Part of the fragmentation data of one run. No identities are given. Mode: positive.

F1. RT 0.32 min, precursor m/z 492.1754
{"peakList": [[102.0548, 3], [104.0533, 23], [130.0869, 4], [133.0319, 37], [134.0345, 3], [147.1124, 6], [150.0586, 100], [151.0614, 7], [152.0561, 9], [365.1049, 3]]}

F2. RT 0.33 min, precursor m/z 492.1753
{"peakList": [[102.0559, 3], [104.0532, 24], [130.0863, 2], [133.0320, 36], [134.0353, 3], [147.1134, 4], [150.0584, 100], [151.0611, 7], [152.0561, 8]]}

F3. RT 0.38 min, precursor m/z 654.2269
{"peakList": [[104.0529, 15], [127.0359, 5], [128.0443, 3], [130.0900, 3], [133.0317, 23], [137.0461, 5], [145.0522, 11], [147.1129, 5], [150.0587, 100], [151.0609, 3], [152.0548, 5], [163.0593, 16], [309.0449, 3], [365.1107, 5], [527.1615, 4]]}

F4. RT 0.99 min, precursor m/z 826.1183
{"peakList": [[188.0702, 30], [189.0739, 6], [203.0518, 12], [205.0954, 16], [206.0985, 3], [621.9141, 3], [622.0289, 100], [623.0342, 16], [624.0345, 3], [644.0110, 4]]}

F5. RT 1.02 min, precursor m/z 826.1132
{"peakList": [[188.0703, 23], [203.0540, 15], [204.0570, 4], [205.0955, 14], [206.0998, 6], [622.0294, 100], [623.0316, 14], [644.0150, 8]]}

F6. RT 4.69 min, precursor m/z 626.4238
{"peakList": [[185.1287, 2], [199.1797, 2], [216.1353, 4], [227.1765, 4], [298.2130, 6], [329.2166, 3], [400.2568, 3], [415.9736, 3], [477.9966, 2], [478.9858, 3], [513.3379, 5], [514.3440, 2], [540.0056, 3], [541.0067, 11], [559.0195, 4], [608.4232, 2], [622.0294, 4], [622.9389, 3], [623.0316, 100], [624.0342, 27], [626.4217, 23]]}

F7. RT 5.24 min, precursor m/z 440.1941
{"peakList": [[117.0336, 13], [145.0291, 59], [149.0560, 11], [177.0548, 100], [178.0577, 6], [265.1546, 5], [308.0688, 19], [325.1109, 9], [351.0880, 14], [422.1650, 8]]}

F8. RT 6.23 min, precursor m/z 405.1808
{"peakList": [[136.0394, 14], [202.1218, 9], [203.1286, 3], [226.0865, 7], [242.1515, 3], [254.1140, 5], [255.1236, 13], [270.1484, 100], [271.1527, 20], [333.1282, 3], [348.1485, 14], [349.1335, 4], [361.1196, 4], [361.1591, 3], [362.1613, 4], [363.1742, 5], [377.1893, 13], [378.1892, 3], [405.1807, 53]]}

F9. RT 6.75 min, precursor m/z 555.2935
{"peakList": [[85.1022, 3], [95.0853, 4], [98.9865, 7], [104.1074, 8], [123.1165, 2], [155.0103, 100], [156.0120, 3], [157.0161, 2], [184.0733, 49], [185.0764, 4], [221.2276, 2], [239.2369, 13], [243.0273, 2], [313.2745, 35], [314.2730, 8], [317.0620, 8], [393.2425, 3], [394.2490, 3], [401.2882, 4], [473.1958, 4], [474.2045, 2], [538.3305, 3]]}

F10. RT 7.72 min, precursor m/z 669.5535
{"peakList": [[184.0735, 76], [346.2733, 94], [347.2745, 20], [477.9894, 5], [622.0291, 100], [623.0341, 12]]}

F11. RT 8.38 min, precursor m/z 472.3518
{"peakList": [[111.0417, 5], [123.0447, 100], [251.0451, 8], [307.1038, 8], [363.1721, 6], [472.3478, 27]]}

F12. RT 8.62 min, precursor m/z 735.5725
{"peakList": [[124.9992, 2], [184.0732, 41], [185.0726, 3], [379.2815, 100], [380.2845, 20], [735.5793, 2]]}

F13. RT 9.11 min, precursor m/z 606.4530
{"peakList": [[104.0916, 3], [104.1082, 20], [175.1430, 4], [184.0735, 100], [185.0769, 4], [258.1119, 3], [588.4341, 5], [603.5410, 5], [606.4475, 39]]}

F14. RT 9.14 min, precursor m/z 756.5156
{"peakList": [[184.0735, 100], [185.0773, 4], [597.4880, 32], [598.4888, 12], [599.4948, 3]]}

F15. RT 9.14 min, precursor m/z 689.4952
{"peakList": [[184.0754, 7], [409.2553, 3], [687.4774, 6], [689.4969, 100]]}

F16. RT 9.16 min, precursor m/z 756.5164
{"peakList": [[184.0736, 100], [185.0763, 4], [317.2485, 2], [597.4875, 25], [598.4917, 12], [599.4936, 3]]}

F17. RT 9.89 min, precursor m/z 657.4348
{"peakList": [[654.4465, 2], [657.4324, 100]]}

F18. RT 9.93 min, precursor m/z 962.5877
{"peakList": [[261.2221, 1], [263.2330, 1], [305.9774, 1], [307.2622, 3], [335.2607, 1], [336.2625, 1], [337.2697, 3], [598.4928, 1], [599.4947, 1], [681.3459, 6], [682.3486, 2], [683.3549, 4], [684.3509, 1], [799.5399, 1], [959.6209, 1], [962.5897, 100]]}

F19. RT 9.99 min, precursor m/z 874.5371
{"peakList": [[124.9993, 2], [146.9796, 9], [184.0737, 100], [185.0760, 9], [186.0754, 2], [283.0217, 5], [307.2625, 5], [691.4724, 20], [692.4741, 10], [736.5294, 3], [815.4642, 12], [816.4647, 7], [870.6992, 9], [871.6916, 11], [872.7025, 5], [874.5342, 15]]}

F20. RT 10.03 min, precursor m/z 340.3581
{"peakList": [[88.0757, 8], [97.1032, 5], [184.0742, 14], [264.2640, 6], [338.3413, 43], [340.3577, 100]]}

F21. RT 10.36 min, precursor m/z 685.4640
{"peakList": [[177.0541, 1], [184.0701, 1], [685.4645, 100]]}

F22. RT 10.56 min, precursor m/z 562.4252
{"peakList": [[262.2534, 9], [264.2655, 5], [282.2807, 5], [294.1125, 10], [295.1178, 14], [308.1310, 21], [309.1346, 6], [310.3109, 4], [322.1450, 4], [350.1756, 4], [364.1895, 4], [378.2075, 6], [392.2143, 4], [406.2377, 5], [420.2553, 4], [434.2686, 4], [435.2738, 4], [462.2987, 4], [476.3124, 4], [504.3449, 4], [546.3889, 4], [562.4262, 100]]}

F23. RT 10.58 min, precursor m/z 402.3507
{"peakList": [[71.0862, 3], [85.0999, 6], [108.0569, 3], [109.0642, 3], [111.0447, 36], [121.0648, 4], [124.0531, 6], [136.0526, 30], [137.0594, 100], [138.0667, 39], [139.0704, 4], [149.0599, 6], [149.0965, 4], [150.0678, 12], [151.0726, 4], [159.0799, 3], [163.0758, 8], [177.0911, 78], [178.0963, 8], [191.1080, 4], [192.1112, 3], [402.3497, 58]]}

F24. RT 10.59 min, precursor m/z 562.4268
{"peakList": [[94.0651, 2], [245.2255, 2], [250.2545, 8], [251.2565, 3], [262.2533, 100], [263.2570, 19], [264.2616, 3], [280.2641, 24], [281.2635, 5], [542.4915, 6], [543.4976, 3], [562.4252, 4]]}

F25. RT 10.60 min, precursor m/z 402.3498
{"peakList": [[71.0860, 3], [108.0570, 4], [109.0640, 4], [111.0439, 11], [121.0645, 3], [123.0446, 3], [124.0530, 5], [136.0520, 35], [137.0597, 100], [138.0666, 44], [139.0706, 4], [149.0606, 4], [149.0949, 5], [150.0676, 18], [151.0729, 3], [163.0752, 10], [177.0913, 72], [178.0945, 8], [191.1065, 4], [402.3490, 54]]}

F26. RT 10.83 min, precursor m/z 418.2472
{"peakList": [[122.0713, 3], [123.0795, 4], [135.0776, 2], [150.0676, 24], [151.0751, 100], [152.0802, 16], [163.0766, 2], [164.0841, 3], [177.0895, 3], [191.1067, 18], [192.1097, 4], [416.3655, 31]]}

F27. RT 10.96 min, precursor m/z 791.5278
{"peakList": [[184.0745, 25], [185.0769, 4], [186.0764, 2], [263.2407, 2], [307.2671, 3], [314.2733, 1], [337.2740, 2], [338.2799, 2], [339.2875, 2], [511.2864, 5], [512.2936, 1], [535.2875, 8], [536.2921, 2], [601.5154, 1], [615.4928, 4], [616.4927, 2], [788.6081, 2], [789.4992, 1], [789.5582, 4], [791.5276, 100]]}

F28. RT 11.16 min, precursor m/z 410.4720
{"peakList": [[410.4715, 100]]}

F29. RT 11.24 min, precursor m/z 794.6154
{"peakList": [[184.0758, 2], [307.2642, 3], [308.2655, 1], [337.1679, 1], [792.5728, 1], [794.6121, 100]]}

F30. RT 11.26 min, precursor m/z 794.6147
{"peakList": [[184.0766, 3], [307.2617, 6], [308.2675, 3], [792.5786, 3], [794.6099, 100]]}

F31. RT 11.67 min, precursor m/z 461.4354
{"peakList": [[111.0452, 17], [461.4350, 100]]}

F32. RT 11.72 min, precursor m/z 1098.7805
{"peakList": [[89.0616, 5], [95.0863, 4], [133.0851, 9], [177.1137, 5], [195.1217, 6], [239.1500, 5], [245.2263, 13], [263.2357, 20], [264.2443, 9], [307.2618, 100], [308.2669, 21], [309.2778, 16], [310.2784, 4], [860.5266, 4], [865.6400, 3], [866.6335, 4], [963.6320, 4], [1007.6600, 4], [1009.6641, 8], [1010.6677, 5], [1096.7946, 5], [1097.0944, 4]]}

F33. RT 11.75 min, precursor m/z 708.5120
{"peakList": [[439.2050, 5], [495.2684, 48], [496.2687, 21], [551.3276, 82], [552.3321, 36], [553.3334, 5], [607.3915, 94], [608.3942, 58], [609.3916, 8], [663.4539, 100], [664.4579, 55], [665.4719, 5], [708.5135, 8]]}

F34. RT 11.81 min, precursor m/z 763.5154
{"peakList": [[101.0712, 39], [102.0683, 5], [109.1004, 5], [120.9629, 6], [164.0078, 36], [184.0718, 15], [239.2365, 8], [263.2335, 5], [354.2787, 6], [439.2217, 7], [599.5072, 15], [600.5028, 6], [621.4901, 34], [622.4899, 12], [623.5019, 100], [624.5095, 33], [625.5083, 8], [639.4958, 5], [719.4629, 18], [720.4638, 12], [763.5104, 17]]}

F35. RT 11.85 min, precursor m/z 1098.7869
{"peakList": [[89.0613, 4], [123.1194, 4], [133.0871, 10], [149.1333, 4], [161.1330, 4], [177.1119, 5], [195.1228, 8], [239.1506, 5], [245.2283, 13], [263.2388, 29], [264.2312, 4], [281.2539, 4], [283.1752, 7], [307.2638, 100], [308.2662, 24], [309.2781, 18], [310.2800, 9], [351.2929, 5], [1007.6442, 8], [1008.6732, 4], [1009.6620, 5], [1098.8024, 57]]}

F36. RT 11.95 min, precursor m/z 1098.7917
{"peakList": [[89.0588, 3], [97.1025, 3], [109.1010, 4], [133.0846, 7], [177.1166, 5], [195.1236, 3], [239.1498, 4], [245.2245, 12], [263.2367, 19], [264.2372, 3], [307.2635, 100], [308.2670, 23], [309.2760, 14], [310.2808, 4], [333.2815, 4], [865.6345, 4], [1007.6641, 6], [1008.6377, 4], [1009.6563, 4], [1010.6544, 3], [1096.7856, 4], [1098.8054, 57]]}

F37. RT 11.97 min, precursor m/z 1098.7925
{"peakList": [[111.1185, 5], [133.0865, 5], [147.1139, 5], [177.1112, 4], [179.1799, 4], [195.1228, 4], [245.2295, 11], [263.2362, 18], [264.2375, 5], [281.2435, 4], [283.1738, 3], [307.2632, 100], [308.2673, 15], [309.2781, 18], [310.2863, 4], [311.2957, 4], [351.2868, 7], [1007.6537, 6], [1008.6556, 5], [1009.6543, 3], [1097.2738, 3], [1098.8062, 43]]}

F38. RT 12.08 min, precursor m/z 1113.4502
{"peakList": [[109.0995, 4], [133.0868, 6], [133.1042, 4], [149.1324, 4], [177.1101, 5], [195.1233, 5], [239.1478, 4], [245.2279, 5], [263.2360, 18], [264.2363, 4], [283.1731, 5], [289.2500, 3], [307.2633, 100], [308.2656, 14], [309.2778, 8], [351.2969, 4], [369.2987, 3], [909.6580, 5], [1051.6860, 4], [1089.4153, 3], [1109.8098, 5], [1113.4471, 36]]}

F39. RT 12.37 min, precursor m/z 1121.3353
{"peakList": [[133.0844, 9], [193.1618, 6], [195.1227, 5], [239.1452, 6], [245.2254, 7], [263.2383, 21], [307.2632, 100], [308.2673, 29], [309.2775, 6], [333.2828, 5], [457.3451, 6], [1051.6573, 7], [1052.6788, 6], [1098.7521, 6], [1117.7843, 5], [1118.1145, 6], [1118.4268, 7], [1118.8007, 9], [1119.2483, 7], [1119.3088, 9], [1119.8245, 13], [1121.3340, 53]]}

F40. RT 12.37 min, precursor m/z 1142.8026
{"peakList": [[89.0606, 4], [133.0864, 12], [135.1179, 4], [137.1347, 7], [149.1316, 4], [161.1322, 4], [163.1507, 4], [195.1203, 8], [239.1486, 4], [245.2278, 12], [263.2391, 18], [264.2406, 5], [281.2517, 3], [283.1763, 6], [289.2495, 4], [307.2642, 100], [308.2679, 19], [309.2744, 7], [865.6409, 4], [948.5721, 5], [1140.8081, 5], [1142.8059, 48]]}

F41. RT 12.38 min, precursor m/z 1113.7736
{"peakList": [[89.0600, 4], [97.1023, 4], [109.1028, 7], [133.0861, 11], [177.1124, 7], [239.1506, 3], [245.2281, 15], [263.2386, 22], [264.2426, 3], [281.2487, 4], [307.2636, 100], [308.2700, 28], [309.2787, 8], [1023.6776, 3], [1051.6578, 4], [1109.8209, 4], [1110.3214, 4], [1113.7837, 43]]}

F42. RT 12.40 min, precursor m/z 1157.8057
{"peakList": [[121.0993, 4], [133.0843, 12], [137.1315, 5], [177.1116, 5], [245.2254, 13], [263.2345, 18], [264.2408, 4], [283.1721, 5], [284.1785, 4], [307.2107, 5], [307.2632, 100], [308.2666, 23], [309.2719, 6], [325.2737, 4], [327.1978, 4], [351.2885, 4], [701.3975, 5], [953.6911, 4], [1099.0974, 5], [1120.1931, 4], [1157.8102, 54]]}

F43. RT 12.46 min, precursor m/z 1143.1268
{"peakList": [[83.0878, 4], [123.1168, 4], [125.1410, 4], [133.0866, 9], [151.0946, 4], [165.0891, 4], [195.1232, 6], [239.1521, 4], [245.2281, 9], [263.2378, 33], [264.2417, 5], [305.2420, 4], [307.2642, 100], [308.2693, 25], [309.2766, 7], [453.3233, 4], [865.6331, 4], [948.5843, 4], [1140.8417, 4], [1141.1274, 4], [1141.3352, 7], [1143.1306, 48]]}

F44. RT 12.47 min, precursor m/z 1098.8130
{"peakList": [[95.0877, 6], [101.0605, 3], [121.0983, 4], [133.0863, 12], [137.1334, 5], [147.1159, 4], [163.1452, 4], [239.1503, 5], [245.2254, 20], [263.2374, 24], [264.2386, 3], [307.2635, 100], [308.2656, 29], [309.2802, 21], [310.2842, 5], [865.6424, 5], [883.0392, 4], [1007.6431, 7], [1009.6747, 7], [1096.8003, 7], [1097.2847, 6], [1098.8080, 76]]}

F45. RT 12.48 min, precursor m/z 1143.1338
{"peakList": [[69.0706, 5], [97.1022, 4], [133.0875, 15], [144.0806, 4], [163.1492, 5], [175.1497, 4], [195.1222, 4], [239.1539, 6], [245.2248, 14], [263.2349, 13], [264.2408, 6], [281.2512, 5], [283.1805, 7], [289.2483, 5], [307.2620, 100], [308.2678, 17], [309.2775, 7], [371.2283, 4], [963.6118, 4], [1140.8104, 5], [1141.3145, 7], [1143.1398, 37]]}

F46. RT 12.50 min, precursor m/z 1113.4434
{"peakList": [[89.0604, 3], [97.1041, 3], [109.1002, 4], [123.1167, 4], [133.0849, 4], [167.1413, 3], [177.1107, 3], [195.1216, 4], [239.1491, 4], [245.2245, 10], [263.2375, 20], [307.2632, 100], [308.2629, 27], [309.2718, 5], [865.6475, 4], [904.5424, 3], [1051.6621, 3], [1110.3074, 3], [1111.3163, 4], [1111.7887, 5], [1111.8297, 6], [1113.4484, 50]]}

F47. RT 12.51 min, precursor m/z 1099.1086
{"peakList": [[133.0866, 6], [137.0947, 4], [149.1339, 3], [161.1315, 4], [175.1522, 5], [239.1471, 5], [245.2231, 10], [263.2387, 17], [264.2405, 4], [281.2462, 7], [307.2145, 6], [307.2638, 100], [308.2675, 22], [309.2759, 15], [310.2834, 4], [351.2979, 3], [865.6200, 3], [909.6662, 3], [1007.6445, 4], [1008.6511, 3], [1009.6700, 4], [1099.1084, 39]]}

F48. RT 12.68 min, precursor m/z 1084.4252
{"peakList": [[81.0717, 4], [89.0605, 5], [133.0872, 13], [175.1443, 5], [177.1148, 5], [245.2303, 15], [263.2361, 28], [305.2500, 4], [307.2634, 100], [308.2655, 14], [309.2688, 8], [1082.7432, 5], [1084.4272, 52]]}

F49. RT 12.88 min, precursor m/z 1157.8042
{"peakList": [[89.0621, 5], [121.1066, 4], [133.0862, 11], [177.1154, 6], [221.1401, 5], [239.1498, 9], [245.2265, 13], [246.2288, 5], [263.2385, 16], [283.1754, 6], [307.2621, 100], [308.2678, 28], [309.2747, 8], [325.2768, 6], [327.2016, 6], [333.2780, 4], [882.5315, 4], [953.6933, 4], [1154.2942, 5], [1154.8556, 5], [1155.8356, 4], [1157.8083, 36]]}

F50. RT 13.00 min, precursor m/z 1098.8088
{"peakList": [[89.0612, 4], [133.0865, 6], [161.1328, 4], [163.1474, 4], [183.1337, 4], [193.1599, 5], [239.1494, 4], [245.2251, 16], [246.2304, 5], [263.2380, 20], [264.2387, 8], [307.2624, 100], [308.2659, 22], [309.2768, 14], [310.2775, 6], [541.3788, 5], [953.6744, 4], [1007.6412, 6], [1009.6614, 7], [1010.6537, 5], [1096.7941, 4], [1098.8071, 58]]}

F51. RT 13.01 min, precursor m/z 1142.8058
{"peakList": [[89.0604, 5], [133.0858, 10], [149.1360, 4], [151.1505, 5], [165.0918, 4], [177.1156, 4], [195.1237, 4], [239.1494, 4], [245.2267, 13], [263.2364, 26], [307.2629, 100], [308.2662, 19], [309.2715, 5], [327.2019, 4], [395.3192, 4], [865.6417, 4], [910.6545, 4], [1084.4365, 3], [1096.7067, 4], [1140.8287, 5], [1141.1587, 4], [1142.8082, 55]]}

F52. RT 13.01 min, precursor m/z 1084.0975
{"peakList": [[81.0707, 4], [133.0860, 10], [177.1091, 6], [195.1259, 5], [239.1523, 6], [245.2285, 10], [263.2378, 21], [264.2433, 8], [307.2633, 100], [308.2633, 26], [309.2764, 7], [541.3713, 6], [1008.6525, 5], [1080.7812, 5], [1084.1042, 53]]}

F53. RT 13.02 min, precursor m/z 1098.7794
{"peakList": [[95.0863, 4], [111.1171, 4], [133.0867, 6], [177.1099, 3], [193.1669, 3], [245.2272, 12], [246.2275, 4], [263.2380, 24], [264.2376, 5], [283.1754, 5], [307.2629, 100], [308.2660, 20], [309.2742, 15], [310.2797, 4], [351.2906, 3], [481.2458, 3], [883.0392, 4], [909.6557, 3], [1008.6615, 4], [1009.6764, 4], [1096.7770, 5], [1098.7750, 47]]}

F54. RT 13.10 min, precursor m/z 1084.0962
{"peakList": [[89.0606, 4], [95.0869, 4], [133.0878, 8], [149.1327, 5], [151.1441, 6], [245.2282, 13], [261.1327, 5], [263.2356, 20], [283.1833, 4], [307.2630, 100], [308.2639, 21], [333.2798, 4], [351.3020, 4], [787.5202, 4], [1051.6180, 5], [1080.3781, 4], [1084.0930, 28]]}

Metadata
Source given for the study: food metagenome
Instrument: maXis
Study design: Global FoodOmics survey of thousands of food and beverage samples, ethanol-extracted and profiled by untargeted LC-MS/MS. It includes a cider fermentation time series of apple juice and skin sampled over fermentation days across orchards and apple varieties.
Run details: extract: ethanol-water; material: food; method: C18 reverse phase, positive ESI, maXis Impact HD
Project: GFOP - Food - Plate1-26;28
Tags: Food, Global FoodOmics, GFOP, Beverage
MassIVE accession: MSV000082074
